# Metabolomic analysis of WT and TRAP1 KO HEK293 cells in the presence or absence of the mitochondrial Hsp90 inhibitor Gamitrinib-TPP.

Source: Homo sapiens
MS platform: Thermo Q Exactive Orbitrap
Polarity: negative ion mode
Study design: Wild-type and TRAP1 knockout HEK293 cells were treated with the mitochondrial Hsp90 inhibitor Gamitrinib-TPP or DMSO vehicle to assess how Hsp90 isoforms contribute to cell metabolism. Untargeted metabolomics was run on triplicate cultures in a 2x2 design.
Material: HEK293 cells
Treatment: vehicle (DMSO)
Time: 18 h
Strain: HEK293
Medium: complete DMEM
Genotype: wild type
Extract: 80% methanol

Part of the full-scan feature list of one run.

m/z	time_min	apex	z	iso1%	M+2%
502.930	15.11	5.3e4	-	-	-
156.013	15.11	2.8e4	-	-	-
402.011	15.14	2.5e5	1	9	-
563.971	15.14	1.0e5	-	-	-
191.006	15.14	6.4e4	-	-	-
240.485	15.14	6.3e4	-	-	-
191.028	15.16	2.7e5	-	-	-
191.089	15.16	9.4e4	-	-	-
282.479	15.16	9.0e4	-	-	-
190.948	15.16	6.8e4	-	-	-
525.942	15.16	5.0e4	-	-	-
601.939	15.16	4.7e4	-	-	-
140.977	15.16	3.5e4	-	-	-
585.953	15.16	3.5e4	-	-	-
162.031	15.16	2.8e4	-	-	-
95.980	15.18	2.7e4	-	-	-
310.979	15.20	8.1e4	-	-	-
213.002	15.20	8.0e4	-	-	-
332.961	15.20	4.7e4	-	-	-
191.003	15.20	4.7e4	-	-	-
276.950	15.20	3.6e4	-	-	-
190.992	15.20	3.2e4	-	-	-
171.041	15.20	3.1e4	-	-	-
273.011	15.22	1.8e5	1	18	-
168.999	15.22	6.1e4	-	-	-
273.023	15.22	3.0e4	-	-	-
136.008	15.22	2.7e4	-	-	-
371.975	15.25	2.3e5	-	-	-
293.998	15.25	1.7e5	-	-	-
450.949	15.25	1.6e5	1	20	-
373.971	15.25	1.3e5	-	-	-
374.967	15.25	4.8e4	-	-	-
449.952	15.25	4.2e4	-	-	-
85.030	15.27	1.7e5	-	-	-
149.061	15.27	2.9e4	-	-	-
191.032	15.29	1.3e5	-	-	-
409.110	15.29	1.2e5	1	16	-
295.004	15.29	4.6e4	-	-	-
189.041	15.29	4.3e4	-	-	-
458.948	15.29	3.3e4	-	-	-
167.046	15.29	3.3e4	-	-	-
296.990	15.29	2.7e4	-	-	-
396.854	15.31	3.4e4	-	-	-
155.009	15.31	3.3e4	-	-	-
213.086	15.31	3.0e4	-	-	-
356.910	15.33	2.7e4	-	-	-
92.975	15.35	3.6e5	-	-	-
131.083	15.35	3.3e5	-	-	-
262.057	15.35	4.8e4	-	-	-
185.155	15.35	2.7e4	-	-	-
304.061	15.38	1.2e5	-	-	-
238.911	15.38	4.0e4	-	-	-
360.971	15.40	9.7e4	-	-	-
145.062	15.40	7.8e4	-	-	-
119.039	15.40	2.7e4	-	-	-
276.895	15.42	7.2e4	-	-	-
294.906	15.42	4.0e4	-	-	-
220.887	15.42	2.9e4	-	-	-
298.932	15.46	1.5e5	-	-	-
336.888	15.46	9.8e4	-	-	-
175.025	15.46	7.4e4	-	-	-
316.888	15.46	3.1e4	-	-	-
480.829	15.46	3.1e4	-	-	-
238.981	15.46	2.7e4	-	-	-
260.976	15.49	2.5e5	-	-	-
369.000	15.49	6.7e4	-	-	-
135.020	15.49	4.0e4	-	-	-
156.042	15.49	3.2e4	-	-	-
232.903	15.49	3.2e4	-	-	-
214.969	15.51	2.9e4	-	-	-
111.031	15.51	2.8e4	-	-	-
246.062	15.51	2.7e4	-	-	-
146.046	15.53	2.9e5	-	-	-
380.935	15.53	6.1e4	-	-	-
320.914	15.53	4.5e4	-	-	-
358.870	15.53	3.0e4	-	-	-
205.072	15.53	2.9e4	-	-	-
486.856	15.55	3.0e4	-	-	-
342.979	15.55	3.0e4	-	-	-
200.955	15.57	4.1e4	-	-	-
457.604	15.57	4.0e4	-	-	-
422.088	15.60	4.5e5	1	15	-
286.068	15.60	1.4e5	-	-	-
278.932	15.60	4.5e4	-	-	-
140.995	15.60	3.8e4	-	-	-
326.061	15.60	3.0e4	-	-	-
282.958	15.62	1.5e5	-	-	-
154.062	15.62	5.0e4	-	-	-
154.966	15.64	2.0e5	-	-	-
402.056	15.64	7.6e4	-	-	-
274.907	15.64	3.1e4	-	-	-
216.981	15.66	9.0e4	-	-	-
262.954	15.66	6.1e4	-	-	-
155.009	15.66	3.4e4	-	-	-
119.039	15.66	2.9e4	-	-	-
190.018	15.68	3.8e4	-	-	-
340.931	15.68	2.8e4	-	-	-
230.530	15.70	4.1e4	-	-	-
236.911	15.75	6.4e4	-	-	-
154.975	15.75	4.3e4	-	-	-
350.909	15.75	3.5e4	-	-	-
409.879	15.75	3.3e4	-	-	-
164.036	15.75	2.8e4	-	-	-
272.472	15.77	4.5e4	-	-	-
174.939	15.77	3.4e4	-	-	-
78.959	15.79	2.5e5	-	-	-
302.482	15.79	4.3e4	-	-	-
414.876	15.79	3.6e4	-	-	-
154.997	15.79	2.7e4	-	-	-
348.912	15.81	3.4e5	1	16	-
253.924	15.81	2.1e5	1	22	-
408.879	15.81	1.5e5	-	-	-
270.935	15.81	1.4e5	-	-	-
426.890	15.81	1.3e5	1	27	-
235.913	15.81	1.1e5	1	22	-
313.891	15.81	9.0e4	-	-	-
294.881	15.81	7.1e4	-	-	-
320.462	15.81	5.1e4	-	-	-
504.867	15.81	3.5e4	-	-	-
307.080	15.81	3.2e4	-	-	-
625.962	15.81	3.0e4	-	-	-
248.974	15.81	2.7e4	-	-	-
271.473	15.84	3.6e5	2	22	-
442.018	15.84	1.9e5	-	-	-
254.921	15.84	1.5e5	-	-	-
390.869	15.84	1.3e5	1	21	-
603.977	15.84	1.1e5	1	27	-
305.045	15.84	8.5e4	-	-	-
162.956	15.84	4.4e4	-	-	-
372.857	15.84	4.1e4	-	-	-
301.484	15.86	3.1e5	2	29	-
78.959	15.86	2.6e5	-	-	-
184.938	15.86	6.7e4	-	-	-
314.889	15.86	5.9e4	-	-	-
89.027	15.86	5.7e4	-	-	-
565.952	15.86	5.3e4	-	-	-
284.268	15.86	3.9e4	-	-	-
265.148	15.86	3.6e4	-	-	-
543.967	15.88	1.0e5	-	-	-
360.935	15.90	3.9e4	-	-	-
135.945	15.92	4.4e5	-	-	-
306.077	15.92	2.6e5	-	-	-
162.031	15.92	2.8e4	-	-	-
139.938	15.92	2.7e4	-	-	-
186.934	15.92	2.7e4	-	-	-
186.519	15.95	3.7e4	-	-	-
396.865	15.95	3.4e4	-	-	-
138.980	15.95	2.9e4	-	-	-
137.941	15.97	1.7e5	-	-	-
236.871	15.97	4.5e4	-	-	-
270.499	15.97	3.7e4	-	-	-
474.843	15.97	3.6e4	-	-	-
132.954	15.97	2.9e4	-	-	-
156.895	15.97	2.7e4	-	-	-
482.039	15.97	2.7e4	-	-	-
279.505	15.99	9.0e4	-	-	-
318.493	15.99	8.4e4	-	-	-
404.131	15.99	3.4e4	-	-	-
318.848	15.99	3.3e4	-	-	-
240.516	16.01	1.6e5	2	21	-
240.871	16.03	1.0e5	-	-	-
237.871	16.03	7.9e4	-	-	-
242.873	16.03	4.7e4	-	-	-
208.535	16.03	4.5e4	-	-	-
352.850	16.03	2.8e4	-	-	-
162.894	16.06	3.9e4	-	-	-
110.940	16.06	3.2e4	-	-	-
160.893	16.06	3.2e4	-	-	-
334.928	16.06	3.2e4	-	-	-
119.039	16.06	2.9e4	-	-	-
196.895	16.08	2.5e5	-	-	-
274.873	16.08	1.1e5	-	-	-
239.872	16.08	4.8e4	-	-	-
202.943	16.08	3.2e4	-	-	-
390.116	16.10	8.3e4	-	-	-
238.870	16.10	7.4e4	-	-	-
175.025	16.10	3.2e4	-	-	-
312.823	16.10	2.7e4	-	-	-
579.030	16.12	2.4e5	-	-	-
300.001	16.12	4.3e4	-	-	-
234.872	16.14	6.7e4	-	-	-
402.995	16.14	4.6e4	-	-	-
601.013	16.14	4.2e4	-	-	-
155.009	16.14	3.2e4	-	-	-
622.997	16.14	3.2e4	-	-	-
289.010	16.17	1.1e5	-	-	-
82.030	16.19	3.0e4	-	-	-
126.056	16.21	1.8e5	-	-	-
580.034	16.21	4.8e4	-	-	-
141.013	16.21	3.4e4	-	-	-
170.046	16.23	9.5e4	-	-	-
256.950	16.23	6.7e4	-	-	-
82.066	16.23	3.1e4	-	-	-
197.895	16.23	2.9e4	-	-	-
376.100	16.25	7.0e4	-	-	-
160.044	16.25	4.9e4	-	-	-
230.013	16.28	6.9e4	-	-	-
76.970	16.30	3.0e4	-	-	-
241.086	16.36	1.7e5	-	-	-
270.006	16.36	3.8e4	-	-	-
